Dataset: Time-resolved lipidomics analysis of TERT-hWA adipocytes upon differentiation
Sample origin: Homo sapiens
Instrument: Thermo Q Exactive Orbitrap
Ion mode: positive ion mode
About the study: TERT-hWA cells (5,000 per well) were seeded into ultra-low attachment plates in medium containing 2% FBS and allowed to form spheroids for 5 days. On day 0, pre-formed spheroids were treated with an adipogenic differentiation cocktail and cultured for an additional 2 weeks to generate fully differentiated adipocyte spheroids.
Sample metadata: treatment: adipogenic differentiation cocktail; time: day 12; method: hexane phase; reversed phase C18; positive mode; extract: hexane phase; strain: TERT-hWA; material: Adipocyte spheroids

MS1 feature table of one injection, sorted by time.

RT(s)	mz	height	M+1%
903	469.3935	7.0e4	-
903	891.5170	6.2e4	-
903	262.1653	6.1e4	-
903	351.3303	5.8e4	-
903	295.2269	5.6e4	-
903	251.1639	4.7e4	-
905	804.5303	2.3e5	52
905	648.6287	1.2e5	-
905	687.5052	9.2e4	-
905	562.5200	8.8e4	-
905	736.5442	5.0e4	-
908	558.8577	1.0e5	-
908	682.4872	5.8e4	-
908	253.2163	5.6e4	-
908	352.2483	5.5e4	-
908	285.2982	4.4e4	-
911	572.5051	1.4e5	-
911	851.7538	9.1e4	-
914	765.6045	3.6e5	62
914	788.6767	1.5e5	-
914	781.5768	1.3e5	-
914	272.2586	4.6e4	-
916	831.6470	1.2e5	-
916	824.7347	7.4e4	-
919	891.7070	1.9e5	-
919	850.7501	1.6e5	-
919	856.7083	7.3e4	-
919	331.2230	6.2e4	-
919	384.2080	5.7e4	-
919	300.2170	5.4e4	-
919	497.4253	5.0e4	-
922	750.6615	1.9e5	51
922	743.5593	1.5e5	-
922	779.5804	7.0e4	-
922	468.8156	4.9e4	-
924	276.8787	4.9e4	-
924	252.1809	4.8e4	-
924	290.2845	4.8e4	-
924	274.2015	4.5e4	-
927	821.5179	2.3e5	52
927	686.6204	2.2e5	-
927	828.6219	1.7e5	75
927	383.3157	1.5e5	-
927	740.6771	9.7e4	-
927	915.7060	7.1e4	-
927	910.7525	6.0e4	-
927	583.5981	5.1e4	-
927	429.3194	5.0e4	-
927	334.3318	4.6e4	-
930	855.7053	1.4e5	-
930	709.8255	5.8e4	-
935	724.6456	3.9e5	52
935	717.5441	3.1e5	47
935	917.7209	1.2e5	53
935	489.3949	8.7e4	-
935	490.4016	7.3e4	-
935	348.9905	5.8e4	-
935	311.2566	4.9e4	-
938	774.5747	4.2e5	50
938	755.5607	2.7e5	48
938	779.5302	2.7e5	48
938	748.6461	2.0e5	48
938	753.6012	1.0e5	-
938	912.7667	9.8e4	-
938	640.5893	8.3e4	-
938	645.5437	7.3e4	-
938	499.9055	5.9e4	-
940	798.6261	4.0e5	57
940	803.5793	1.9e5	56
940	826.6572	1.5e5	-
940	830.6375	1.4e5	70
940	835.5921	1.1e5	-
940	884.7351	6.8e4	-
943	733.6141	3.2e5	-
943	670.5986	1.9e5	43
943	847.7407	1.6e5	-
943	481.3322	1.0e5	-
943	548.8289	1.0e5	-
943	575.5055	1.0e5	-
943	675.5549	1.0e5	-
943	251.1279	5.4e4	-
946	848.7373	1.5e5	-
946	318.1912	5.4e4	-
948	778.5778	2.8e5	62
948	799.5074	1.5e5	-
951	829.7284	1.4e5	57
951	783.5343	1.4e5	-
951	573.4885	7.5e4	-
951	913.7286	7.4e4	-
951	450.3582	5.7e4	-
951	376.0604	5.4e4	-
951	310.9132	5.3e4	-
951	438.3496	5.1e4	-
951	262.1653	5.1e4	-
954	549.4882	3.1e5	42
954	821.7229	2.9e5	67
954	815.6734	2.9e5	55
954	547.4730	1.6e5	-
954	786.6617	1.1e5	45
954	422.3269	7.7e4	-
